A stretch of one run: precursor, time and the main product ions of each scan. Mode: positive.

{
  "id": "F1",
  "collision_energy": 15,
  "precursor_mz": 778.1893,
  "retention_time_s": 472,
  "mass": [136.076, 120.081, 86.097, 723.255, 678.430, 129.103, 722.557, 731.537, 110.072, 754.144, 771.045, 737.548, 70.065, 773.883, 750.345, 737.334, 762.403, 72.081, 748.635, 743.613, 743.919, 618.693],
  "height": [999, 986, 821, 768, 660, 659, 571, 514, 490, 489, 478, 475, 439, 437, 431, 421, 418, 389, 370, 369, 361, 360]
}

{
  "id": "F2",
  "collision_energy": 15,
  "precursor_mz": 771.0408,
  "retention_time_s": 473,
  "mass": [129.103, 136.077, 84.082, 678.057, 752.424, 86.096, 748.120, 764.464, 120.082, 683.265, 720.862, 737.182, 110.072, 713.761, 768.546, 700.632, 712.051, 671.769, 729.402, 736.823, 704.873, 767.603],
  "height": [999, 807, 739, 706, 703, 660, 660, 623, 549, 532, 496, 490, 472, 462, 460, 433, 405, 382, 371, 370, 358, 344]
}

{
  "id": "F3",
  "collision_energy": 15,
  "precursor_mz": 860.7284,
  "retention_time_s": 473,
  "mass": [84.081, 129.104, 731.082, 812.133, 850.252, 120.081, 110.071, 830.835, 801.908, 842.426, 856.344, 744.062, 770.404, 810.889, 709.315, 70.066, 845.501, 793.364, 740.825, 836.327, 843.517, 642.591],
  "height": [999, 831, 742, 708, 705, 631, 592, 565, 553, 552, 534, 515, 484, 478, 469, 462, 455, 451, 449, 439, 432, 429]
}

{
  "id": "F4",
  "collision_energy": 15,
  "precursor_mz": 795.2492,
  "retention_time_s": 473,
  "mass": [129.103, 735.618, 120.081, 84.082, 730.698, 778.593, 235.116, 136.077, 753.506, 734.904, 782.825, 86.097, 783.545, 750.128, 791.939, 721.439, 84.045, 785.729, 661.116, 110.071, 789.547, 785.664],
  "height": [999, 749, 694, 689, 535, 533, 528, 527, 503, 484, 483, 479, 464, 444, 433, 419, 416, 407, 397, 394, 392, 385]
}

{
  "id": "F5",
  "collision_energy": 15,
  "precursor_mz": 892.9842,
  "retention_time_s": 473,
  "mass": [870.838, 120.081, 129.103, 879.930, 874.765, 876.382, 84.081, 797.078, 86.097, 867.396, 136.076, 848.562, 890.828, 490.458, 781.373, 870.208, 867.565, 890.532, 689.258, 890.497, 862.873, 851.265],
  "height": [999, 967, 748, 743, 734, 707, 696, 682, 676, 634, 615, 614, 598, 596, 590, 588, 583, 566, 547, 523, 508, 478]
}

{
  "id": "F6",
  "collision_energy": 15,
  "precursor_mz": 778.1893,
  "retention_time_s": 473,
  "mass": [136.076, 770.098, 120.081, 129.103, 766.844, 84.081, 738.205, 749.910, 159.092, 693.472, 734.346, 86.096, 758.370, 713.285, 70.065, 774.715, 685.879, 183.150, 755.730, 699.385, 775.386, 731.537],
  "height": [999, 942, 775, 742, 729, 715, 656, 626, 586, 561, 552, 535, 504, 494, 493, 481, 470, 459, 459, 443, 442, 431]
}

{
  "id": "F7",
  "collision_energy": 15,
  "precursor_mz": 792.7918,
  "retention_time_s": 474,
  "mass": [747.862, 756.407, 129.102, 84.081, 668.001, 50.932, 270.850, 86.097, 665.558, 74.992, 791.204, 765.813, 790.375, 120.080, 777.571, 722.020, 755.865, 208.755, 741.963, 54.892, 60.980, 723.475],
  "height": [999, 941, 803, 754, 752, 684, 663, 643, 643, 627, 607, 598, 591, 587, 512, 504, 496, 492, 477, 464, 463, 459]
}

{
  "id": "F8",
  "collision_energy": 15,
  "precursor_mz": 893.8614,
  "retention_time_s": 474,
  "mass": [793.360, 84.082, 136.076, 843.317, 129.102, 879.730, 70.065, 886.935, 876.368, 86.097, 120.080, 797.909, 878.588, 882.162, 870.230, 864.759, 159.091, 837.820, 844.945, 891.311, 871.399, 753.180],
  "height": [999, 762, 725, 713, 711, 666, 662, 655, 623, 599, 592, 591, 570, 556, 543, 522, 504, 483, 483, 483, 483, 466]
}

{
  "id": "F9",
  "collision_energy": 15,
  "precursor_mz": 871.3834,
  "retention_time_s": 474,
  "mass": [129.102, 855.484, 836.777, 869.684, 714.610, 839.668, 86.097, 796.347, 868.319, 828.457, 159.092, 762.531, 849.792, 721.010, 778.082, 817.554, 84.081, 866.899, 864.900, 810.395, 858.499, 120.082],
  "height": [999, 929, 588, 585, 561, 559, 547, 520, 500, 497, 497, 484, 481, 477, 470, 466, 447, 443, 435, 433, 428, 417]
}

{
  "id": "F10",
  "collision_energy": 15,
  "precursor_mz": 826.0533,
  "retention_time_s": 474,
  "mass": [764.027, 734.384, 823.478, 823.568, 812.123, 731.701, 86.097, 811.873, 120.081, 136.077, 84.081, 705.570, 129.102, 761.482, 819.655, 819.987, 801.742, 823.972, 730.086, 110.071, 756.124, 810.047],
  "height": [999, 821, 757, 723, 627, 624, 610, 599, 592, 590, 576, 535, 522, 500, 497, 485, 465, 441, 439, 435, 427, 400]
}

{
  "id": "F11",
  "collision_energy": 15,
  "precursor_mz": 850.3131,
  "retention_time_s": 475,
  "mass": [120.082, 808.880, 136.077, 129.103, 817.227, 86.097, 842.722, 824.010, 755.469, 837.494, 833.395, 754.953, 755.172, 772.144, 617.477, 824.650, 821.985, 84.080, 838.293, 770.788, 830.966, 781.973],
  "height": [999, 910, 904, 838, 586, 583, 573, 513, 487, 480, 472, 454, 443, 442, 440, 434, 420, 420, 412, 409, 406, 405]
}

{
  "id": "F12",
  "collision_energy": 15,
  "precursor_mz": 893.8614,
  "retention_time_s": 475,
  "mass": [880.976, 84.082, 892.228, 871.115, 841.522, 887.110, 884.166, 882.076, 745.625, 120.081, 891.209, 813.007, 886.016, 823.040, 878.999, 852.454, 129.102, 843.009, 721.525, 850.210, 881.833, 886.773],
  "height": [999, 935, 764, 752, 750, 729, 724, 711, 682, 679, 678, 669, 642, 641, 617, 594, 586, 581, 579, 562, 562, 557]
}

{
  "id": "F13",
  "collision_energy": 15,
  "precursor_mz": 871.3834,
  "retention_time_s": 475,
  "mass": [822.355, 782.817, 136.077, 869.479, 866.872, 832.428, 858.231, 827.689, 129.102, 776.775, 120.081, 797.203, 851.107, 813.260, 84.082, 865.930, 86.097, 821.573, 800.747, 869.421, 713.998, 723.611],
  "height": [999, 952, 865, 758, 740, 710, 710, 697, 664, 659, 656, 606, 600, 531, 523, 519, 499, 485, 482, 472, 466, 458]
}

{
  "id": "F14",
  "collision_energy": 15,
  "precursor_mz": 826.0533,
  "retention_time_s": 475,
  "mass": [120.081, 136.076, 618.371, 727.430, 591.023, 756.020, 783.039, 794.977, 821.615, 110.071, 795.168, 697.188, 819.453, 821.871, 84.081, 787.459, 129.102, 823.985, 802.950, 86.097, 201.125, 819.820],
  "height": [999, 741, 627, 619, 612, 588, 577, 552, 552, 538, 538, 532, 531, 510, 504, 499, 465, 464, 455, 454, 443, 427]
}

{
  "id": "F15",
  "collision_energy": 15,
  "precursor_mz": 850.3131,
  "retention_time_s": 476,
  "mass": [129.103, 120.082, 770.877, 766.141, 846.846, 847.387, 801.523, 86.097, 807.488, 136.076, 843.266, 816.354, 806.752, 818.160, 826.619, 842.436, 808.983, 842.824, 806.679, 70.066, 842.609, 792.440],
  "height": [999, 898, 879, 830, 809, 806, 775, 712, 699, 625, 621, 620, 604, 571, 534, 525, 519, 506, 499, 477, 440, 426]
}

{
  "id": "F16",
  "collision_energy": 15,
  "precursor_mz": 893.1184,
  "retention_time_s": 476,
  "mass": [79.954, 799.243, 884.461, 890.172, 870.839, 873.336, 822.174, 867.652, 834.650, 69.937, 763.256, 52.903, 837.302, 812.266, 818.203, 825.881, 879.551, 822.518, 746.113, 847.193, 790.184, 835.954],
  "height": [999, 989, 921, 914, 894, 892, 837, 811, 772, 769, 764, 760, 740, 734, 723, 723, 720, 703, 648, 634, 615, 603]
}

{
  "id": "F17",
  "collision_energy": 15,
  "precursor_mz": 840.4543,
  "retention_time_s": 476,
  "mass": [129.102, 84.080, 120.081, 736.269, 831.814, 779.430, 86.097, 824.811, 136.075, 831.165, 818.457, 830.590, 805.220, 732.870, 815.079, 795.549, 834.552, 822.139, 717.433, 817.154, 806.631, 70.065],
  "height": [999, 888, 785, 778, 713, 639, 602, 586, 570, 549, 530, 528, 525, 499, 481, 478, 476, 467, 464, 462, 454, 451]
}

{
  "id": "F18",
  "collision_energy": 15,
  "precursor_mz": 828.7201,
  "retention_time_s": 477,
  "mass": [129.103, 136.076, 825.855, 132.948, 822.159, 823.604, 86.096, 120.081, 84.081, 789.037, 788.435, 772.384, 70.066, 649.990, 779.475, 784.106, 754.330, 759.264, 784.336, 758.578, 793.857, 780.352],
  "height": [999, 832, 763, 735, 566, 548, 514, 511, 437, 426, 425, 422, 420, 416, 406, 405, 386, 382, 373, 367, 350, 334]
}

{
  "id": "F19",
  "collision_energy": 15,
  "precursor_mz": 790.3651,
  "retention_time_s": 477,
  "mass": [120.081, 86.097, 129.102, 717.454, 784.640, 136.077, 778.552, 709.900, 84.081, 784.172, 70.066, 630.898, 758.613, 773.391, 645.445, 110.073, 680.146, 777.669, 688.064, 84.045, 756.533, 774.562],
  "height": [999, 925, 886, 738, 729, 718, 710, 638, 627, 553, 530, 460, 435, 435, 422, 421, 410, 407, 403, 376, 374, 374]
}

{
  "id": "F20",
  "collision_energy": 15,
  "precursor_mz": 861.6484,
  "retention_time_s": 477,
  "mass": [805.840, 824.016, 859.201, 86.097, 129.103, 840.831, 136.076, 844.641, 797.937, 812.089, 852.065, 760.403, 120.081, 706.855, 159.092, 84.081, 808.462, 833.259, 860.057, 845.257, 728.508, 70.066],
  "height": [999, 999, 988, 973, 969, 962, 884, 869, 863, 840, 833, 759, 741, 708, 704, 700, 683, 639, 620, 616, 605, 587]
}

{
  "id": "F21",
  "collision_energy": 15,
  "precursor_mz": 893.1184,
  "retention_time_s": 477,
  "mass": [129.103, 891.563, 808.108, 870.206, 86.097, 840.873, 854.513, 832.126, 120.082, 691.772, 136.076, 759.444, 848.738, 701.767, 862.727, 84.081, 875.140, 767.922, 889.612, 891.151, 804.995, 858.778],
  "height": [999, 791, 712, 711, 599, 599, 581, 580, 556, 542, 506, 494, 474, 474, 458, 452, 420, 417, 390, 376, 370, 370]
}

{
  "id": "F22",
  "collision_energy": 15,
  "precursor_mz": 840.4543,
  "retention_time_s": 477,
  "mass": [129.102, 828.488, 120.082, 86.096, 821.355, 84.081, 136.076, 814.377, 826.942, 826.159, 770.314, 700.581, 813.519, 835.003, 806.195, 753.247, 159.091, 813.980, 110.072, 818.229, 687.485, 76.993],
  "height": [999, 823, 729, 633, 537, 482, 476, 430, 423, 405, 393, 378, 372, 356, 348, 343, 338, 330, 330, 314, 311, 309]
}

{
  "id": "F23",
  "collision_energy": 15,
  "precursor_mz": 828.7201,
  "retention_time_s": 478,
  "mass": [806.118, 818.561, 136.076, 84.081, 798.805, 788.735, 735.146, 768.221, 129.102, 826.679, 823.721, 747.062, 780.135, 787.239, 639.358, 86.097, 120.082, 812.946, 758.403, 821.894, 826.383, 796.758],
  "height": [999, 722, 687, 649, 598, 566, 564, 559, 557, 544, 520, 504, 472, 420, 418, 417, 417, 388, 380, 366, 363, 361]
}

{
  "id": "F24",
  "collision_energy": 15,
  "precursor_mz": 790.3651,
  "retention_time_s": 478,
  "mass": [136.075, 129.102, 120.081, 772.728, 84.080, 674.053, 719.109, 86.097, 748.791, 722.715, 744.715, 784.830, 70.066, 756.885, 684.203, 110.070, 752.552, 84.045, 739.684, 778.112, 775.403, 766.957],
  "height": [999, 972, 922, 887, 776, 736, 736, 682, 675, 633, 618, 603, 587, 535, 523, 504, 503, 492, 491, 483, 472, 459]
}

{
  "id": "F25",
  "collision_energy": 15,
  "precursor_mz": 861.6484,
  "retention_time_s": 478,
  "mass": [757.014, 724.779, 808.077, 136.076, 129.102, 729.186, 120.081, 784.330, 84.081, 787.546, 761.723, 858.839, 785.524, 808.147, 839.631, 687.048, 858.282, 706.962, 832.870, 833.611, 110.072, 829.320],
  "height": [999, 974, 950, 908, 829, 827, 801, 778, 775, 745, 740, 705, 704, 695, 669, 643, 643, 636, 634, 626, 616, 589]
}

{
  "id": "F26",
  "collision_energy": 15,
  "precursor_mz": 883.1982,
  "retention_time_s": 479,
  "mass": [849.195, 860.799, 813.224, 873.552, 821.145, 833.669, 105.852, 881.135, 730.354, 829.605, 839.998, 814.540, 862.889, 80.921, 781.177, 129.103, 109.923, 868.686, 866.962, 80.069, 781.831, 84.880],
  "height": [999, 915, 819, 750, 723, 715, 679, 659, 638, 634, 617, 608, 595, 587, 576, 571, 571, 536, 531, 526, 522, 511]
}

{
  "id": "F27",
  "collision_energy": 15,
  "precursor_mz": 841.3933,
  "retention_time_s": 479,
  "mass": [86.097, 84.081, 120.081, 136.076, 129.102, 784.401, 833.824, 733.808, 836.000, 805.209, 781.918, 718.028, 718.507, 839.142, 826.733, 839.439, 831.066, 837.858, 813.974, 726.319, 737.228, 724.727],
  "height": [999, 895, 864, 772, 712, 708, 686, 678, 654, 647, 627, 580, 569, 537, 533, 531, 524, 524, 500, 492, 491, 458]
}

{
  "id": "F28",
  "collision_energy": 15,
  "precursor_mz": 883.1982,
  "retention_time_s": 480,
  "mass": [120.081, 136.077, 876.388, 705.219, 860.655, 784.183, 839.657, 86.097, 860.935, 857.169, 872.653, 859.643, 834.565, 764.687, 861.635, 129.103, 872.099, 84.081, 854.116, 877.494, 877.956, 846.895],
  "height": [999, 966, 963, 899, 861, 850, 828, 791, 771, 752, 709, 692, 670, 659, 635, 626, 597, 521, 502, 492, 485, 484]
}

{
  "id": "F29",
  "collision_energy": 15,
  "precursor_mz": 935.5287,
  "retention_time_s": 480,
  "mass": [931.544, 930.861, 933.764, 881.881, 921.021, 933.057, 934.010, 739.271, 928.753, 785.226, 890.374, 786.739, 855.197, 880.561, 931.492, 129.102, 865.773, 929.473, 923.534, 926.505, 812.753, 930.450],
  "height": [999, 706, 701, 647, 593, 587, 570, 569, 525, 494, 492, 449, 433, 427, 405, 395, 375, 349, 342, 331, 324, 324]
}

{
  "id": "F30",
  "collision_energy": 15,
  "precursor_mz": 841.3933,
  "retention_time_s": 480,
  "mass": [129.103, 760.257, 120.083, 812.926, 84.081, 826.973, 86.096, 802.026, 836.453, 835.773, 801.471, 796.732, 681.462, 805.687, 820.948, 802.652, 806.400, 765.192, 674.810, 829.844, 822.927, 822.309],
  "height": [999, 693, 678, 633, 622, 620, 608, 554, 533, 525, 511, 480, 463, 455, 455, 442, 435, 428, 424, 410, 400, 392]
}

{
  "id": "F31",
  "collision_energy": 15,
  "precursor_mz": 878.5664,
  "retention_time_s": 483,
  "mass": [873.444, 120.082, 810.906, 843.806, 129.103, 110.072, 773.872, 877.022, 777.723, 843.153, 84.081, 731.046, 853.694, 86.096, 822.713, 876.456, 861.987, 70.066, 870.762, 822.944, 795.992, 751.410],
  "height": [999, 975, 902, 875, 822, 804, 796, 796, 748, 744, 714, 663, 659, 637, 636, 630, 596, 592, 581, 575, 553, 552]
}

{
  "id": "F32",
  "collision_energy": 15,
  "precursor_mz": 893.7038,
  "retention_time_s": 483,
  "mass": [86.096, 891.701, 129.104, 890.302, 120.081, 753.260, 886.998, 880.534, 885.699, 881.912, 858.675, 886.835, 777.942, 884.865, 892.188, 863.432, 889.232, 756.453, 821.482, 880.404, 877.896, 136.076],
  "height": [999, 981, 824, 792, 764, 733, 618, 593, 591, 579, 574, 562, 544, 544, 530, 515, 511, 480, 470, 462, 459, 458]
}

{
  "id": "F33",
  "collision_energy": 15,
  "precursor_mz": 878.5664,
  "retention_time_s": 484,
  "mass": [120.081, 847.488, 837.428, 838.394, 691.171, 817.739, 136.077, 84.081, 70.066, 861.090, 769.095, 862.545, 851.916, 769.117, 866.821, 129.103, 839.076, 829.605, 876.516, 868.831, 866.446, 865.507],
  "height": [999, 953, 893, 869, 794, 736, 735, 681, 677, 616, 604, 599, 557, 533, 530, 522, 511, 509, 506, 502, 501, 496]
}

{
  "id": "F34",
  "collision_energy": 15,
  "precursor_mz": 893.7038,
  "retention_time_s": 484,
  "mass": [892.102, 854.704, 819.143, 120.081, 780.073, 129.102, 874.552, 84.081, 86.096, 874.825, 853.009, 829.759, 845.456, 796.426, 805.716, 859.653, 136.077, 688.243, 851.749, 879.899, 669.884, 881.339],
  "height": [999, 809, 691, 678, 607, 585, 578, 504, 481, 477, 469, 466, 449, 443, 440, 438, 433, 433, 433, 433, 430, 427]
}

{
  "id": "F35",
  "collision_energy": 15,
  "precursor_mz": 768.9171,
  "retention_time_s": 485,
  "mass": [100.040, 760.472, 738.619, 129.103, 111.067, 136.076, 72.952, 68.045, 76.948, 181.960, 722.449, 760.168, 741.462, 684.449, 50.944, 260.070, 84.082, 112.022, 112.091, 713.090, 68.095, 112.912],
  "height": [999, 978, 951, 790, 744, 689, 679, 661, 642, 624, 613, 606, 568, 558, 553, 543, 517, 515, 515, 504, 499, 484]
}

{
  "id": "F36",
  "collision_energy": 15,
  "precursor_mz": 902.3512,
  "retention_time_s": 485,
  "mass": [129.101, 878.200, 891.532, 893.776, 887.979, 890.943, 874.935, 899.649, 882.604, 813.563, 834.225, 86.097, 791.801, 887.938, 834.005, 887.054, 846.747, 890.497, 84.082, 872.804, 120.081, 895.612],
  "height": [999, 857, 800, 786, 758, 698, 645, 627, 625, 625, 607, 601, 579, 571, 540, 513, 507, 488, 474, 452, 434, 432]
}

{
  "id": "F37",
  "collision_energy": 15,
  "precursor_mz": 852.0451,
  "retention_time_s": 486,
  "mass": [129.102, 841.293, 828.167, 825.604, 120.081, 849.596, 792.496, 850.214, 840.238, 811.622, 833.908, 769.133, 677.051, 835.399, 86.096, 825.309, 725.666, 70.066, 772.889, 776.452, 828.453, 787.410],
  "height": [999, 914, 870, 813, 758, 718, 647, 636, 633, 627, 615, 597, 563, 507, 506, 503, 464, 452, 445, 444, 432, 427]
}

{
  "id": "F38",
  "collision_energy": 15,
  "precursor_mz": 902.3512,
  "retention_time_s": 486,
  "mass": [881.805, 844.761, 129.103, 855.004, 900.537, 834.124, 841.905, 743.037, 742.400, 755.276, 878.560, 794.842, 120.082, 900.334, 900.165, 858.118, 891.899, 848.263, 763.932, 840.485, 797.508, 136.076],
  "height": [999, 674, 614, 575, 542, 515, 484, 472, 461, 457, 447, 443, 441, 434, 395, 394, 393, 390, 387, 383, 374, 372]
}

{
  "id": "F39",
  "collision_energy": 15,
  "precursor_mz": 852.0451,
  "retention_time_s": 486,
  "mass": [129.103, 830.758, 120.081, 136.076, 84.082, 86.097, 110.071, 834.369, 725.338, 826.547, 845.060, 845.120, 840.396, 797.158, 845.436, 848.443, 654.490, 825.429, 789.836, 776.251, 835.946, 849.619],
  "height": [999, 877, 807, 766, 702, 678, 548, 520, 485, 483, 474, 396, 379, 367, 364, 362, 349, 347, 337, 329, 325, 322]
}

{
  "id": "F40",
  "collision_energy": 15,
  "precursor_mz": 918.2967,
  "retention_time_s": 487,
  "mass": [776.681, 889.239, 875.909, 814.694, 864.499, 147.045, 868.183, 121.002, 808.558, 868.633, 168.127, 878.597, 840.809, 905.271, 860.920, 99.977, 864.134, 794.024, 835.381, 907.986, 895.574, 151.936],
  "height": [999, 953, 947, 934, 864, 859, 832, 812, 812, 811, 795, 795, 789, 760, 718, 715, 713, 699, 695, 680, 675, 669]
}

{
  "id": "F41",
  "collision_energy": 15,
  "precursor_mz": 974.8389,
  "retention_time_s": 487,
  "mass": [937.654, 893.458, 950.326, 973.216, 917.638, 872.600, 940.514, 924.814, 972.317, 899.197, 966.667, 799.845, 974.839, 970.866, 948.403, 921.150, 964.959, 972.341, 854.025, 817.279, 938.945, 931.037],
  "height": [999, 858, 783, 724, 690, 673, 669, 662, 647, 636, 628, 623, 604, 580, 554, 534, 534, 518, 514, 506, 497, 484]
}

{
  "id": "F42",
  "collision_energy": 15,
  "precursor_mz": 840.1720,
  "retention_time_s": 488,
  "mass": [120.082, 129.103, 86.097, 136.076, 813.319, 837.847, 791.647, 84.081, 838.616, 623.498, 70.065, 818.698, 831.670, 795.890, 817.092, 754.925, 530.305, 797.849, 834.824, 838.126, 726.362, 794.435],
  "height": [999, 943, 854, 851, 758, 752, 751, 642, 548, 513, 497, 470, 464, 445, 410, 399, 393, 391, 385, 383, 379, 364]
}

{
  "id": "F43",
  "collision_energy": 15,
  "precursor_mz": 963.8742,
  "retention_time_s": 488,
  "mass": [960.922, 931.681, 853.403, 669.794, 955.820, 937.977, 949.319, 961.184, 957.504, 936.824, 921.211, 120.081, 950.581, 917.540, 947.761, 753.827, 957.285, 899.189, 803.896, 818.716, 942.264, 938.317],
  "height": [999, 840, 813, 769, 764, 753, 669, 662, 601, 599, 598, 574, 544, 538, 519, 517, 509, 506, 503, 492, 487, 481]
}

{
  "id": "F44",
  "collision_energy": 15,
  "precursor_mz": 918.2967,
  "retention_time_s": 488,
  "mass": [769.533, 762.827, 871.484, 916.564, 840.175, 843.746, 866.509, 86.097, 120.081, 900.363, 914.292, 888.317, 908.765, 773.319, 910.683, 769.945, 768.271, 746.622, 822.656, 819.547, 159.092, 898.990],
  "height": [999, 964, 837, 817, 806, 774, 697, 676, 676, 669, 666, 661, 657, 653, 638, 607, 591, 572, 569, 558, 555, 553]
}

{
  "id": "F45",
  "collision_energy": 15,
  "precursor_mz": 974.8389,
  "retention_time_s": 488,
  "mass": [948.124, 948.455, 970.929, 833.670, 910.287, 924.353, 824.437, 129.104, 849.498, 873.078, 867.481, 940.589, 759.927, 940.166, 948.622, 834.394, 800.131, 895.479, 973.180, 767.452, 908.351, 862.496],
  "height": [999, 964, 736, 614, 607, 601, 586, 531, 489, 483, 469, 464, 448, 434, 421, 404, 398, 394, 386, 377, 377, 369]
}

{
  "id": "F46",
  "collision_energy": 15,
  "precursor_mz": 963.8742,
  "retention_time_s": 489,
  "mass": [953.738, 891.163, 958.168, 961.649, 951.019, 960.378, 848.184, 819.776, 886.123, 962.132, 872.118, 923.918, 809.942, 786.963, 961.520, 908.423, 914.740, 904.644, 907.941, 867.245, 129.104, 807.058],
  "height": [999, 882, 776, 767, 737, 675, 660, 657, 651, 627, 610, 609, 608, 602, 584, 578, 578, 575, 567, 545, 536, 531]
}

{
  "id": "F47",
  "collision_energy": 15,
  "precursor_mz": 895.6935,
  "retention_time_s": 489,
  "mass": [800.082, 730.738, 795.860, 177.026, 111.139, 843.297, 876.323, 814.944, 815.204, 855.368, 773.811, 866.946, 737.952, 862.394, 52.894, 880.988, 864.539, 851.561, 887.052, 93.957, 55.048, 863.775],
  "height": [999, 913, 881, 857, 832, 829, 818, 817, 781, 767, 762, 714, 708, 705, 699, 699, 691, 679, 664, 643, 638, 624]
}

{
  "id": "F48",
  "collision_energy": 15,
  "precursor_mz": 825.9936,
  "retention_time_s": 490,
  "mass": [765.755, 129.102, 136.076, 775.776, 86.097, 706.159, 120.081, 84.081, 756.214, 788.655, 741.894, 70.066, 763.063, 716.370, 818.908, 777.425, 779.674, 159.093, 793.321, 820.765, 734.678, 660.200],
  "height": [999, 820, 767, 756, 657, 623, 596, 595, 579, 573, 567, 545, 519, 500, 484, 453, 383, 381, 378, 370, 361, 356]
}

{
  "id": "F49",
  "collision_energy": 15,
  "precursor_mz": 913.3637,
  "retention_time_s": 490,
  "mass": [893.209, 120.081, 211.837, 803.296, 910.074, 86.098, 129.103, 84.081, 804.545, 136.077, 806.002, 873.760, 906.324, 892.994, 862.732, 724.119, 893.368, 905.911, 865.145, 857.448, 821.445, 821.321],
  "height": [999, 948, 750, 726, 710, 600, 590, 566, 556, 549, 544, 527, 512, 507, 492, 485, 483, 477, 473, 457, 432, 429]
}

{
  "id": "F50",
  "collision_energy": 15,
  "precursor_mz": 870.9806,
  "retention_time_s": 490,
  "mass": [789.343, 120.082, 136.078, 819.105, 820.072, 861.698, 753.456, 84.081, 86.098, 760.591, 849.907, 129.104, 799.903, 819.080, 850.308, 159.092, 786.717, 865.424, 855.603, 858.326, 787.917, 804.554],
  "height": [999, 992, 970, 911, 903, 900, 872, 829, 779, 742, 741, 739, 739, 730, 713, 690, 670, 665, 656, 633, 624, 616]
}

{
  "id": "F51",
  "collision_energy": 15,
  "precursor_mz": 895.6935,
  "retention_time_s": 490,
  "mass": [129.103, 136.077, 891.601, 120.082, 866.857, 832.211, 667.265, 848.533, 86.097, 828.325, 792.397, 844.688, 879.124, 84.081, 889.870, 861.602, 825.102, 894.122, 890.454, 890.498, 893.452, 874.511],
  "height": [999, 896, 812, 801, 780, 692, 659, 654, 653, 603, 596, 587, 553, 542, 532, 531, 526, 510, 497, 493, 485, 470]
}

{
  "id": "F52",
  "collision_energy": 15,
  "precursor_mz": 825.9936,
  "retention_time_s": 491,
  "mass": [791.687, 129.103, 818.258, 808.892, 808.296, 136.077, 798.049, 84.081, 783.969, 799.679, 818.272, 811.964, 693.107, 86.097, 120.080, 823.048, 697.698, 803.324, 807.550, 819.632, 802.148, 783.323],
  "height": [999, 946, 907, 806, 704, 697, 647, 643, 607, 605, 602, 586, 585, 574, 574, 511, 507, 493, 484, 463, 445, 430]
}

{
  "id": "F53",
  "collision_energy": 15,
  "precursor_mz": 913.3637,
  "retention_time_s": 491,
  "mass": [901.154, 889.878, 878.222, 136.076, 129.103, 873.260, 842.265, 862.013, 787.063, 896.325, 868.257, 891.573, 890.336, 120.080, 70.066, 777.158, 803.435, 86.097, 910.475, 847.320, 853.314, 899.941],
  "height": [999, 797, 794, 745, 663, 649, 613, 598, 561, 556, 548, 538, 535, 497, 496, 492, 489, 485, 482, 477, 476, 472]
}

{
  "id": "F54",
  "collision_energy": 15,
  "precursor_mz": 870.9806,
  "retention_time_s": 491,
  "mass": [791.926, 815.081, 120.082, 86.097, 857.430, 129.103, 136.076, 846.470, 84.081, 861.016, 777.152, 828.219, 740.378, 715.746, 799.995, 852.795, 731.053, 846.836, 823.439, 744.392, 788.735, 792.392],
  "height": [999, 979, 974, 953, 939, 839, 793, 777, 742, 715, 673, 597, 577, 543, 505, 505, 500, 500, 495, 483, 482, 479]
}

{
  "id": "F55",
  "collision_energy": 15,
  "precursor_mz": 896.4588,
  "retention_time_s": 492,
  "mass": [885.923, 53.068, 843.136, 784.750, 120.081, 832.930, 848.150, 811.827, 77.903, 150.806, 849.720, 66.007, 715.404, 815.356, 836.518, 86.097, 85.948, 805.784, 893.725, 876.220, 51.988, 50.896],
  "height": [999, 932, 813, 806, 799, 767, 758, 738, 713, 712, 710, 673, 672, 671, 666, 664, 653, 643, 641, 637, 632, 604]
}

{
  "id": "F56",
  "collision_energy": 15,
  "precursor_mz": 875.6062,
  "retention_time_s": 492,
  "mass": [86.097, 841.755, 813.075, 120.081, 848.341, 814.180, 851.942, 861.270, 136.077, 864.292, 84.082, 863.219, 765.019, 781.813, 129.103, 765.968, 752.841, 857.715, 854.357, 676.224, 870.478, 802.798],
  "height": [999, 877, 873, 843, 798, 752, 734, 711, 668, 656, 588, 541, 530, 528, 523, 488, 480, 468, 452, 441, 430, 429]
}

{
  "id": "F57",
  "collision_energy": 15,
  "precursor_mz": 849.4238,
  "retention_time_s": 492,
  "mass": [197.239, 129.103, 86.097, 748.403, 136.076, 110.072, 120.081, 820.762, 816.329, 749.503, 787.066, 769.273, 843.434, 773.616, 787.298, 159.094, 801.413, 84.081, 766.023, 724.820, 817.001, 70.065],
  "height": [999, 922, 803, 784, 763, 692, 689, 686, 624, 616, 610, 555, 546, 519, 509, 508, 496, 478, 454, 451, 436, 433]
}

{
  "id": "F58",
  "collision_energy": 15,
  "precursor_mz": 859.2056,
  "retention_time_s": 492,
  "mass": [762.767, 120.082, 843.674, 811.720, 836.228, 833.185, 129.103, 136.076, 753.576, 848.575, 84.081, 86.096, 839.377, 757.320, 752.072, 684.061, 711.744, 812.416, 782.911, 110.071, 704.494, 838.560],
  "height": [999, 998, 932, 929, 887, 855, 824, 805, 803, 802, 710, 665, 660, 641, 601, 593, 558, 556, 547, 530, 524, 517]
}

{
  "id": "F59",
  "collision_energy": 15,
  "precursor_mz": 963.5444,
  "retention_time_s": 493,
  "mass": [923.850, 958.543, 959.508, 914.555, 771.575, 898.066, 962.031, 853.423, 905.434, 941.057, 865.023, 960.422, 927.710, 937.433, 86.097, 861.455, 868.182, 894.273, 70.065, 854.863, 768.591, 803.560],
  "height": [999, 774, 739, 736, 711, 709, 679, 669, 666, 648, 629, 616, 578, 574, 569, 565, 557, 550, 541, 535, 525, 523]
}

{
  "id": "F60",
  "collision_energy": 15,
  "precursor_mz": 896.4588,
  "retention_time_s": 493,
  "mass": [136.076, 888.763, 772.700, 120.081, 870.535, 813.946, 86.097, 832.028, 885.434, 875.573, 858.910, 84.082, 837.895, 129.103, 875.457, 773.968, 70.065, 110.072, 892.683, 855.414, 772.750, 866.877],
  "height": [999, 867, 848, 842, 824, 769, 714, 649, 594, 558, 552, 518, 516, 505, 503, 482, 453, 421, 403, 401, 385, 382]
}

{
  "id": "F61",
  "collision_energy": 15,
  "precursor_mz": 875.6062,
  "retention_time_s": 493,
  "mass": [784.923, 129.102, 858.993, 120.081, 862.250, 838.099, 86.096, 854.864, 844.143, 799.412, 867.934, 136.077, 84.082, 774.650, 588.424, 805.004, 807.413, 869.051, 716.533, 866.467, 850.441, 834.157],
  "height": [999, 996, 984, 931, 931, 919, 900, 767, 717, 668, 655, 605, 604, 596, 581, 573, 569, 550, 543, 542, 515, 504]
}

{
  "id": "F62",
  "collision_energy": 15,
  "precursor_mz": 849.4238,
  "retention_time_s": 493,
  "mass": [86.097, 136.076, 120.082, 845.504, 843.590, 129.102, 810.309, 847.349, 752.394, 706.382, 806.173, 787.796, 70.066, 84.081, 803.269, 820.763, 817.258, 776.495, 807.215, 832.230, 846.030, 802.346],
  "height": [999, 769, 730, 709, 704, 522, 516, 499, 470, 450, 435, 430, 423, 400, 393, 382, 365, 357, 352, 345, 337, 326]
}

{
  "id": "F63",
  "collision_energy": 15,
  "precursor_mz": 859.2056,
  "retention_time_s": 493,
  "mass": [841.270, 847.439, 120.081, 129.103, 86.097, 84.081, 799.514, 846.293, 136.076, 781.408, 70.066, 329.759, 814.431, 722.527, 798.210, 847.288, 856.106, 84.045, 663.639, 848.450, 811.778, 850.284],
  "height": [999, 907, 899, 780, 777, 770, 761, 686, 652, 638, 626, 576, 529, 512, 480, 476, 451, 437, 436, 407, 392, 381]
}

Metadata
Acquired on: Waters SYNAPT G2-S
